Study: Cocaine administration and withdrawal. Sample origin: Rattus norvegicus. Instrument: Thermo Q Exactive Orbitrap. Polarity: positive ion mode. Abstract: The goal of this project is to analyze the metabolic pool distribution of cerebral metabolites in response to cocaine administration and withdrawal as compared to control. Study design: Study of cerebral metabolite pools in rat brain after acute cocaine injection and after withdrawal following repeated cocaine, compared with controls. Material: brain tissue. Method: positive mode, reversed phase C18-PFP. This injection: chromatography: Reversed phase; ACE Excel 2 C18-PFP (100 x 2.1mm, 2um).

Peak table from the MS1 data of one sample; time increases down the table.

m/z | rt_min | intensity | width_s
874.5 | 6.18 | 6.5e4 | 15
609.4 | 6.19 | 6.3e4 | 16
218.1 | 6.19 | 4.2e4 | 16
388.1 | 6.19 | 3.3e4 | 13
299.3 | 6.19 | 3.2e4 | 5
376.1 | 6.19 | 3.2e4 | 12
903.8 | 6.19 | 2.7e4 | 5
232.1 | 6.19 | 2.5e4 | 22
286.7 | 6.20 | 3.5e4 | 5
284.9 | 6.20 | 2.8e4 | 14
603.6 | 6.20 | 2.6e4 | 7
300.4 | 6.22 | 7.9e4 | 3
141.2 | 6.22 | 7.8e4 | 10
281.9 | 6.22 | 5.6e4 | 6
368.8 | 6.22 | 4.1e4 | 4
269.9 | 6.22 | 2.7e4 | 13
371.4 | 6.22 | 2.5e4 | 18
314.2 | 6.22 | 1.0e5 | 9
234.0 | 6.22 | 5.5e4 | 23
606.4 | 6.22 | 3.9e4 | 13
219.0 | 6.22 | 3.1e4 | 23
230.1 | 6.22 | 2.8e4 | 10
414.1 | 6.22 | 2.4e4 | 5
297.1 | 6.23 | 4.1e4 | 9
267.1 | 6.23 | 3.5e4 | 7
689.5 | 6.23 | 2.6e4 | 5
423.1 | 6.24 | 7.2e4 | 2
274.6 | 6.24 | 7.1e4 | 11
300.0 | 6.24 | 6.6e4 | 7
278.9 | 6.24 | 4.8e4 | 13
288.0 | 6.24 | 3.5e4 | 3
391.0 | 6.24 | 2.8e4 | 6
101.2 | 6.25 | 9.5e4 | 7
274.9 | 6.25 | 4.0e4 | 5
290.0 | 6.25 | 2.4e4 | 12
328.9 | 6.25 | 4.0e4 | 9
318.6 | 6.25 | 3.6e4 | 6
253.1 | 6.25 | 3.5e4 | 15
290.9 | 6.25 | 3.3e4 | 5
310.9 | 6.25 | 3.2e4 | 9
848.3 | 6.25 | 2.9e4 | 3
227.0 | 6.25 | 2.8e4 | 13
277.0 | 6.25 | 2.8e4 | 7
278.0 | 6.25 | 2.7e4 | 17
593.9 | 6.25 | 2.4e4 | 2
204.1 | 6.26 | 8.9e4 | 5
174.2 | 6.26 | 8.1e4 | 3
105.1 | 6.26 | 5.0e4 | 6
286.4 | 6.26 | 4.0e4 | 4
318.1 | 6.26 | 3.2e4 | 9
261.0 | 6.26 | 3.0e4 | 9
926.6 | 6.26 | 2.8e4 | 3
228.1 | 6.26 | 2.6e4 | 18
508.1 | 6.26 | 2.6e4 | 4
202.0 | 6.27 | 4.3e4 | 55
216.2 | 6.27 | 4.0e4 | 8
304.1 | 6.27 | 3.4e4 | 8
233.1 | 6.27 | 3.2e4 | 15
307.0 | 6.27 | 3.0e4 | 5
305.8 | 6.27 | 2.8e4 | 4
433.0 | 6.27 | 2.4e4 | 3
247.1 | 6.27 | 2.4e4 | 15
304.9 | 6.27 | 2.4e4 | 7
220.1 | 6.27 | 5.5e4 | 10
221.1 | 6.27 | 3.9e4 | 14
303.8 | 6.27 | 3.8e4 | 5
252.1 | 6.27 | 3.4e4 | 10
301.9 | 6.27 | 2.6e4 | 10
264.0 | 6.27 | 2.6e4 | 10
323.9 | 6.27 | 2.4e4 | 5
235.0 | 6.27 | 2.4e4 | 38
428.9 | 6.28 | 2.9e4 | 2
246.0 | 6.28 | 2.8e4 | 7
293.9 | 6.28 | 2.7e4 | 14
361.0 | 6.28 | 2.7e4 | 6
311.9 | 6.28 | 2.6e4 | 16
343.7 | 6.28 | 2.4e4 | 3
451.3 | 6.28 | 2.4e4 | 6
295.0 | 6.29 | 9.1e4 | 5
266.0 | 6.29 | 3.2e4 | 9
262.1 | 6.29 | 2.8e4 | 12
259.8 | 6.29 | 2.8e4 | 21
128.2 | 6.29 | 3.6e4 | 14
308.9 | 6.30 | 4.3e4 | 4
123.2 | 6.30 | 3.5e4 | 10
224.0 | 6.31 | 5.3e4 | 20
295.9 | 6.31 | 4.8e4 | 7
279.9 | 6.31 | 4.3e4 | 5
297.8 | 6.31 | 4.3e4 | 6
292.9 | 6.31 | 3.4e4 | 13
275.9 | 6.31 | 3.3e4 | 9
307.9 | 6.31 | 2.7e4 | 15
225.0 | 6.31 | 3.0e4 | 17
309.8 | 6.36 | 3.2e4 | 21
98.0 | 6.39 | 4.7e4 | 16
239.1 | 6.39 | 2.6e4 | 3
193.2 | 6.39 | 5.4e4 | 9
210.8 | 6.49 | 8.1e4 | 22
209.2 | 6.50 | 9.0e4 | 15
95.3 | 6.53 | 2.5e4 | 11
